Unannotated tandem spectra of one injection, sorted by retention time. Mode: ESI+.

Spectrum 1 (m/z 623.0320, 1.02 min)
393.9685 232
413.9734 116
415.9715 149
455.9857 209
475.9947 228
477.9901 353
540.0056 999
541.0101 132
558.0160 362
623.0319 870

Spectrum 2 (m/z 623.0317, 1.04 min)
393.9680 244
413.9761 173
415.9713 163
455.9871 233
475.9910 278
477.9897 409
540.0052 999
541.0082 127
558.0148 328
623.0312 921

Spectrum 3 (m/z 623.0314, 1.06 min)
393.9690 209
413.9759 145
415.9711 140
455.9857 184
475.9930 248
477.9880 400
540.0059 999
541.0093 110
558.0158 321
623.0309 889

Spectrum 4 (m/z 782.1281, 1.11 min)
143.0717 20
144.0804 999
145.0832 118
161.1063 88
622.0295 156

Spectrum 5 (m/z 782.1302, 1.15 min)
144.0806 999
145.0842 136
161.1059 85
622.0286 125
623.0396 24

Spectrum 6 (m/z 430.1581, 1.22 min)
245.1118 120
264.8685 132
269.1288 662
270.1110 355
298.1044 229
311.1408 178
315.1304 646
339.1300 318
385.1389 999
386.1382 135

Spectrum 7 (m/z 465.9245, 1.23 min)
127.0324 999
128.0400 383
141.0484 236
185.0350 235
202.0627 853
262.8693 219
264.8698 311
266.8625 157
463.9198 122
465.9234 320

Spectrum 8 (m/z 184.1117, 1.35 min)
105.0707 999
106.0714 77
110.0732 60
111.0736 53
117.9593 41
141.9532 44
145.0138 44
168.0505 50
176.9505 46
181.0310 61

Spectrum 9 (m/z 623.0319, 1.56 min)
393.9692 248
413.9762 143
415.9726 145
455.9865 205
475.9944 203
477.9887 415
540.0050 999
541.0068 131
558.0170 338
623.0327 926

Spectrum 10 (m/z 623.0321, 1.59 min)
331.9520 138
393.9705 258
413.9765 159
415.9720 152
455.9871 194
475.9925 239
477.9881 393
540.0048 999
558.0172 332
623.0317 955

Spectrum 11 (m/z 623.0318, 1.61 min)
393.9693 260
413.9747 141
415.9706 179
455.9859 223
475.9928 248
477.9887 412
540.0049 999
541.0072 140
558.0162 330
623.0322 869

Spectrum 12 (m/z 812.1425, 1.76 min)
132.0806 100
159.0897 999
160.0929 104
622.0318 24

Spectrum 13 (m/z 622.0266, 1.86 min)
331.9519 21
393.9696 41
413.9749 26
415.9716 23
455.9863 36
475.9924 36
477.9887 69
540.0059 163
558.0165 52
622.0291 999

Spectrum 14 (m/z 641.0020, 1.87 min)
279.1379 113
339.0023 73
409.0572 75
455.9990 91
501.1334 79
540.0126 90
601.9684 145
602.0226 999
603.0063 114
641.0076 96

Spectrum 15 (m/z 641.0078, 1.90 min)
226.1190 85
241.9901 76
472.2257 68
540.0038 76
582.0161 67
601.9660 119
602.0225 999
603.0225 236
622.0057 75
641.0123 180

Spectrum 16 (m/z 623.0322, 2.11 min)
331.9527 139
393.9696 263
413.9757 157
415.9724 138
455.9867 224
475.9931 229
477.9881 397
540.0054 999
558.0153 340
623.0316 852

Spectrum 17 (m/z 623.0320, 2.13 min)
331.9538 121
393.9705 264
413.9762 151
415.9714 163
455.9871 214
475.9922 249
477.9880 392
540.0049 999
558.0170 337
623.0322 860

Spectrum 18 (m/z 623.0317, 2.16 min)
393.9700 253
413.9752 154
415.9722 158
455.9857 217
475.9934 255
477.9881 377
540.0059 999
541.0090 133
558.0150 324
623.0313 865

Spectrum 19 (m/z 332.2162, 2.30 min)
101.0720 82
112.0906 137
128.1081 126
129.1026 134
133.0642 83
139.0853 125
173.1269 999
174.1298 150
187.1103 97
195.1503 249

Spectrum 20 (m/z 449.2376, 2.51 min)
110.0706 177
120.0772 589
183.1079 94
185.0965 155
189.0827 149
201.1241 152
203.1016 999
213.0874 114
217.0789 109
219.1459 157

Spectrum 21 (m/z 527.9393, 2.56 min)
167.0251 77
185.0386 999
186.0364 73
199.1796 88
203.1055 103
229.1550 275
231.0986 111
262.8696 112
264.8706 230
266.8633 79

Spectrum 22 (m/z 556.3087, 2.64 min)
129.1013 60
136.0757 59
186.1217 75
199.1087 50
213.0866 140
214.1174 398
215.1177 55
230.1125 999
231.1174 121
243.1283 64

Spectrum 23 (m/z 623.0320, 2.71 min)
393.9693 239
413.9752 178
415.9712 137
455.9865 221
475.9934 233
477.9885 417
540.0052 999
541.0071 134
558.0156 375
623.0316 899

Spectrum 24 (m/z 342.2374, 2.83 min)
110.0707 223
112.0878 140
116.0723 999
120.0795 235
157.0738 147
183.1483 196
199.1799 608
201.1212 163
235.1118 140
243.1712 261

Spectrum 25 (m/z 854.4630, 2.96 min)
211.1440 262
230.1131 278
325.1859 999
326.1740 300
344.1814 261
415.2194 212
440.2470 745
441.2496 220
512.2701 245
739.4035 310

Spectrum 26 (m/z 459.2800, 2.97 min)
102.0570 192
120.0792 185
129.1036 240
148.0595 366
185.1635 999
187.1433 205
201.1230 511
213.1610 402
215.1380 341
229.1175 212

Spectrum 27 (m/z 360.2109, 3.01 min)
120.0823 75
127.0859 60
141.1021 220
156.1027 162
181.1345 140
183.1491 70
186.1243 128
195.1489 73
201.1236 999
202.1256 75

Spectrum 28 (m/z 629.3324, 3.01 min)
129.1005 344
148.0578 222
185.1276 248
201.1191 277
229.1176 376
244.1287 211
300.1529 337
348.1559 230
445.2125 999
446.2093 254

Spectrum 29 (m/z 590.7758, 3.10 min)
110.0718 302
185.0704 310
221.1022 380
233.1295 301
235.1183 999
249.0979 772
261.1225 286
306.1191 978
391.2085 360
490.2195 564

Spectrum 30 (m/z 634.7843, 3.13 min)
169.1329 222
185.0715 216
197.1290 208
221.1030 234
235.1190 948
245.1222 204
249.0976 580
336.1309 999
490.2209 524
491.2288 242

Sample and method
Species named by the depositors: Coral
Instrument: Q Exactive
Study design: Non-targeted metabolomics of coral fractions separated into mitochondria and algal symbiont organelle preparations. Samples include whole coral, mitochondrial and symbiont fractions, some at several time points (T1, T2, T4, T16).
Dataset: Coral Organelles
Tags: Coral, non-targted metabolomics
